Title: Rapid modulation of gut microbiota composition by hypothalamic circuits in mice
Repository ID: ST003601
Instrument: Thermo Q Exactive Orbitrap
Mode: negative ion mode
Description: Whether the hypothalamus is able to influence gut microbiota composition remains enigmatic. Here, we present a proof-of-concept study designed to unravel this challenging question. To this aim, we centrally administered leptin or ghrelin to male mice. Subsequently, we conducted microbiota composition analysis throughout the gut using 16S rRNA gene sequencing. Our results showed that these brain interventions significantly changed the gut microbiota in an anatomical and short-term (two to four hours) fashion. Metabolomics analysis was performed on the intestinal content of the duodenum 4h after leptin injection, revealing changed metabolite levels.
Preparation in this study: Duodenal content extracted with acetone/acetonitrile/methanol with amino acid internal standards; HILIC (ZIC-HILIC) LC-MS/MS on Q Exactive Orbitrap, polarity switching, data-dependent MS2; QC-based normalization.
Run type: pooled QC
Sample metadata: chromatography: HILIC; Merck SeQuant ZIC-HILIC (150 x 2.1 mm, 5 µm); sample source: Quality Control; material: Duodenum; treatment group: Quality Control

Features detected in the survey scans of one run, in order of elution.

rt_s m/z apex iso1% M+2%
466 91.0145 1.2e5 - -
466 139.0049 9.0e4 - -
466 155.0474 4.5e4 - -
469 243.0623 6.5e5 - -
469 174.0178 5.8e5 - -
469 302.9680 5.5e5 - -
469 304.9650 3.1e5 - -
469 90.9811 2.7e5 - -
469 690.3194 2.2e5 - -
469 113.0258 2.2e5 - -
469 338.9262 1.8e5 - -
469 336.9292 1.5e5 - -
469 467.3000 1.0e5 - -
469 127.0050 8.2e4 - -
469 279.0356 7.9e4 - -
469 193.0362 6.7e4 - -
469 453.3048 5.4e4 - -
469 90.9899 5.0e4 - -
472 571.2892 7.2e5 - -
472 204.1248 5.8e5 - -
472 227.1408 3.1e5 - -
472 321.0464 1.3e5 - -
472 254.9511 7.6e4 - -
472 451.2700 4.6e4 - -
472 122.0010 4.0e4 - -
475 204.0308 5.8e5 - -
475 71.0139 4.8e5 - -
475 190.9294 4.1e5 - -
475 245.9843 3.5e5 - -
475 283.0783 2.7e5 - -
475 207.0516 2.1e5 - -
475 273.0201 1.7e5 - -
475 146.9398 1.5e5 - -
475 229.0037 1.4e5 - -
475 183.0052 1.0e5 - -
475 197.0131 1.0e5 - -
475 226.0129 9.7e4 - -
475 131.0726 8.7e4 - -
475 124.9562 7.5e4 - -
475 253.0315 7.0e4 - -
475 137.0004 6.1e4 - -
475 153.0318 5.9e4 - -
475 73.9709 5.5e4 - -
475 453.3050 4.7e4 - -
479 578.2466 5.9e5 - -
479 314.2085 5.4e5 - -
479 217.0303 3.3e5 - -
479 256.0594 2.1e5 - -
479 326.2087 1.1e5 - -
479 232.9318 1.0e5 - -
479 90.9860 4.7e4 - -
479 106.0058 2.6e4 - -
482 155.0110 4.0e5 - -
482 220.0832 2.1e5 - -
482 92.9755 7.3e4 - -
482 443.2879 7.2e4 - -
482 159.0674 5.7e4 - -
482 178.9782 4.9e4 - -
482 125.0257 3.5e4 - -
485 852.5793 5.6e5 - -
485 851.5674 3.6e5 - -
485 125.9921 1.3e5 - -
488 824.5462 1.0e5 - -
488 411.2618 9.0e4 - -
488 173.0577 3.4e4 - -
492 524.2989 4.2e5 - -
492 348.1935 1.2e5 - -
495 385.2459 4.0e5 - -
495 256.0939 1.2e5 - -
495 143.0362 1.0e5 - -
495 471.2825 4.2e4 - -
495 132.0137 2.8e4 - -
499 174.0999 6.8e5 - -
499 397.2460 5.5e5 19 -
499 358.1986 4.3e5 - -
499 161.0466 1.7e5 - -
499 441.2721 1.7e5 - -
499 514.3241 1.3e5 - -
499 470.2983 4.3e4 - -
499 406.1984 4.1e4 - -
502 344.2195 4.2e5 17 -
502 332.1652 1.6e5 - -
502 429.2723 6.6e4 - -
502 173.0955 5.3e4 - -
505 248.1141 4.1e5 - -
505 213.1250 2.8e5 - -
505 188.0937 2.5e5 - -
505 334.1774 2.2e5 - -
505 778.5633 2.0e5 47 -
505 592.2252 2.0e5 20 -
505 268.0826 9.1e4 - -
508 144.1041 2.6e5 - -
508 186.0725 1.7e5 - -
508 273.0201 1.3e5 - -
508 195.1012 1.2e5 - -
508 455.2476 9.5e4 - -
511 184.0754 6.3e5 - -
511 90.9811 3.3e5 - -
511 211.0941 2.6e5 - -
511 238.1299 2.4e5 - -
